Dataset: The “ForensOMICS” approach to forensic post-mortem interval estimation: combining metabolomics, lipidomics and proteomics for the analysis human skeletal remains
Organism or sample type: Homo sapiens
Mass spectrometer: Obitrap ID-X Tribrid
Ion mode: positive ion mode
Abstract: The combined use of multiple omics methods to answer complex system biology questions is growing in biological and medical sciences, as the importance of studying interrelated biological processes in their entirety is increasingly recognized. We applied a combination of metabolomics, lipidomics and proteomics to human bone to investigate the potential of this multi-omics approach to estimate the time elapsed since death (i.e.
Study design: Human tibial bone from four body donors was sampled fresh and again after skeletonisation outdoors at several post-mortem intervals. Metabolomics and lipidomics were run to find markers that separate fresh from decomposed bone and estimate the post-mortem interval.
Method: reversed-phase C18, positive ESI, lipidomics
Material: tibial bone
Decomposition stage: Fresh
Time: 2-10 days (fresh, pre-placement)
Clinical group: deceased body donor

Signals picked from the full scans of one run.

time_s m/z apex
99 505.2393 4.5e5
99 495.2576 4.5e5
99 426.2357 4.4e5
99 418.2076 4.3e5
99 657.3347 4.2e5
99 439.2786 4.2e5
99 491.2614 4.1e5
99 465.2458 4.1e5
99 659.3144 4.1e5
99 602.2917 3.9e5
99 511.2519 3.9e5
99 560.2818 3.8e5
99 382.2095 3.8e5
99 690.3586 3.8e5
99 633.3372 3.7e5
99 631.3218 3.7e5
99 525.2680 3.5e5
99 453.2468 3.4e5
99 509.2719 3.4e5
99 469.2415 3.4e5
99 396.2252 3.4e5
99 441.2467 3.4e5
99 383.1935 3.0e5
99 546.2659 2.9e5
99 462.2931 2.8e5
99 422.2038 2.8e5
99 427.2669 2.8e5
99 406.1709 2.7e5
99 728.3715 2.6e5
99 370.2094 2.5e5
100 371.2288 1.1e6
100 376.1968 7.5e5
100 492.2455 6.0e5
100 372.2606 5.9e5
100 463.2295 5.8e5
100 453.2831 4.9e5
100 434.2021 4.8e5
100 608.3420 4.8e5
100 420.1867 4.6e5
100 491.2238 4.6e5
100 421.1707 4.2e5
100 404.1913 4.2e5
100 354.2143 4.2e5
100 462.1973 3.7e5
100 667.3786 3.6e5
100 635.3527 3.5e5
100 384.2250 3.4e5
100 547.2496 3.1e5
100 549.2671 3.0e5
100 778.5482 2.6e5
100 544.2857 2.6e5
100 393.2109 1.9e6
100 541.2628 6.1e5
100 392.1922 5.1e5
100 461.2919 5.0e5
100 395.1930 4.2e5
100 446.2023 3.8e5
100 777.4258 3.6e5
100 630.3225 3.5e5
100 406.2074 3.5e5
100 574.2975 2.6e5
101 365.1586 1.0e6
101 419.1912 8.7e5
101 409.1848 8.1e5
101 453.2113 8.0e5
101 497.2368 6.9e5
101 489.2447 6.4e5
101 772.4696 5.9e5
101 412.2200 5.5e5
101 511.2879 5.2e5
101 475.2652 5.1e5
101 447.2338 5.1e5
101 711.9423 4.8e5
101 520.2888 4.1e5
101 434.2386 3.9e5
101 417.1753 3.9e5
101 448.2185 3.8e5
101 495.2937 3.8e5
101 417.2656 3.6e5
101 432.2236 3.5e5
101 475.2285 3.4e5
101 398.2408 3.3e5
101 412.2563 3.1e5
101 517.2764 3.0e5
101 450.1774 2.9e5
101 690.4301 2.7e5
101 450.2339 2.5e5
101 408.2239 2.5e5
101 728.4433 7.0e5
101 397.2090 6.6e5
101 684.4169 5.7e5
101 393.1756 3.3e5
101 733.4541 3.2e5
101 473.2492 3.2e5
101 755.4648 2.9e5
101 440.2507 2.9e5
101 355.2347 2.5e5
102 353.1826 2.8e5
103 542.2688 2.5e5
103 623.3882 1.7e6
